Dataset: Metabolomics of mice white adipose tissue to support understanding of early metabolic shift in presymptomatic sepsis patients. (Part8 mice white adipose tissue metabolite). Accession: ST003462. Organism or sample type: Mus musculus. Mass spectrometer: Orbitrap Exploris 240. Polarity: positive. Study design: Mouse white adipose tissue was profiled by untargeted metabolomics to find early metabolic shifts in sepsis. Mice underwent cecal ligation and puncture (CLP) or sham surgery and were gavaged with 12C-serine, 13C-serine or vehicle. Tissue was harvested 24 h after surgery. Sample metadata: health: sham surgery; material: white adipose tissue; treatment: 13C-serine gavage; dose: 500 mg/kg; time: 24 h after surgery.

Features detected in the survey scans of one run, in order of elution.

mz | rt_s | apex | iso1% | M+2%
295.190 | 482 | 6.8e5 | - | -
318.281 | 482 | 3.8e5 | - | -
446.238 | 482 | 3.7e5 | - | -
490.265 | 482 | 3.2e5 | - | -
297.242 | 482 | 2.8e5 | - | -
279.232 | 482 | 2.4e5 | - | -
131.961 | 482 | 1.1e5 | - | -
299.062 | 482 | 3.7e5 | - | -
340.348 | 482 | 2.8e5 | - | -
213.185 | 482 | 2.4e5 | - | -
287.233 | 482 | 2.2e5 | - | -
117.091 | 483 | 1.5e5 | - | -
267.157 | 483 | 1.2e5 | - | -
227.201 | 484 | 7.9e5 | - | -
384.274 | 484 | 3.6e5 | - | -
700.729 | 484 | 3.3e5 | 95 | -
359.316 | 484 | 3.2e5 | - | -
369.384 | 484 | 3.0e5 | - | -
210.185 | 484 | 2.8e5 | - | -
224.201 | 484 | 1.8e5 | - | -
102.128 | 484 | 1.5e5 | - | -
151.112 | 484 | 1.1e5 | - | -
364.834 | 484 | 9.6e4 | - | -
281.138 | 484 | 5.1e5 | - | -
488.301 | 484 | 4.6e5 | - | -
453.167 | 484 | 4.1e5 | - | -
173.154 | 484 | 3.6e5 | - | -
319.175 | 484 | 3.5e5 | - | -
223.169 | 484 | 3.2e5 | - | -
382.837 | 484 | 2.7e5 | - | -
441.208 | 484 | 2.5e5 | - | -
332.860 | 484 | 1.1e5 | - | -
158.097 | 484 | 9.3e4 | - | -
460.270 | 485 | 5.8e5 | - | -
184.170 | 485 | 3.2e5 | - | -
397.201 | 485 | 2.8e5 | - | -
295.118 | 485 | 2.7e5 | - | -
458.235 | 485 | 2.6e5 | - | -
251.173 | 485 | 2.0e5 | - | -
217.106 | 485 | 2.0e5 | - | -
116.071 | 485 | 1.3e5 | - | -
282.883 | 485 | 1.1e5 | - | -
168.919 | 485 | 1.1e5 | - | -
233.175 | 485 | 1.1e5 | - | -
127.112 | 485 | 1.0e5 | - | -
381.298 | 486 | 6.4e5 | 24 | -
236.165 | 486 | 5.0e5 | - | -
254.211 | 486 | 4.4e5 | - | -
620.364 | 486 | 3.8e5 | - | -
272.222 | 486 | 3.7e5 | - | -
271.188 | 486 | 3.2e5 | - | -
616.177 | 486 | 2.5e5 | - | -
115.112 | 486 | 2.4e5 | - | -
128.107 | 486 | 1.1e5 | - | -
225.091 | 486 | 4.3e5 | - | -
87.077 | 486 | 2.4e5 | - | -
341.305 | 486 | 1.5e5 | - | -
165.091 | 486 | 1.3e5 | - | -
128.071 | 486 | 1.1e5 | - | -
241.180 | 486 | 1.1e5 | - | -
214.253 | 487 | 5.1e5 | - | -
175.148 | 487 | 1.7e5 | - | -
229.199 | 487 | 1.3e5 | - | -
203.128 | 488 | 2.7e5 | - | -
283.188 | 488 | 2.7e5 | - | -
225.128 | 488 | 2.5e5 | - | -
333.300 | 488 | 1.7e5 | - | -
226.217 | 488 | 1.7e5 | - | -
291.195 | 488 | 9.3e4 | - | -
129.055 | 488 | 7.8e5 | - | -
189.112 | 488 | 7.0e5 | - | -
430.347 | 488 | 6.8e5 | - | -
253.180 | 488 | 4.3e5 | - | -
143.070 | 488 | 4.1e5 | - | -
706.329 | 488 | 4.0e5 | - | -
331.217 | 488 | 3.2e5 | - | -
377.300 | 488 | 2.5e5 | - | -
111.044 | 488 | 2.3e5 | - | -
153.091 | 488 | 1.5e5 | - | -
167.143 | 488 | 1.5e5 | - | -
249.146 | 489 | 7.7e5 | - | -
219.174 | 489 | 5.5e5 | - | -
135.117 | 489 | 4.0e5 | - | -
177.127 | 489 | 3.8e5 | - | -
253.141 | 489 | 3.1e5 | - | -
153.127 | 489 | 3.1e5 | - | -
200.237 | 489 | 3.1e5 | - | -
149.132 | 489 | 2.4e5 | - | -
604.369 | 489 | 1.3e5 | - | -
97.101 | 489 | 1.2e5 | - | -
139.075 | 489 | 1.1e5 | - | -
135.080 | 490 | 7.9e5 | - | -
310.235 | 490 | 6.1e5 | - | -
149.096 | 490 | 4.3e5 | - | -
294.206 | 490 | 4.3e5 | - | -
201.127 | 490 | 3.3e5 | - | -
237.185 | 490 | 3.0e5 | - | -
243.243 | 490 | 2.9e5 | - | -
149.060 | 490 | 2.9e5 | - | -
698.264 | 490 | 2.4e5 | - | -
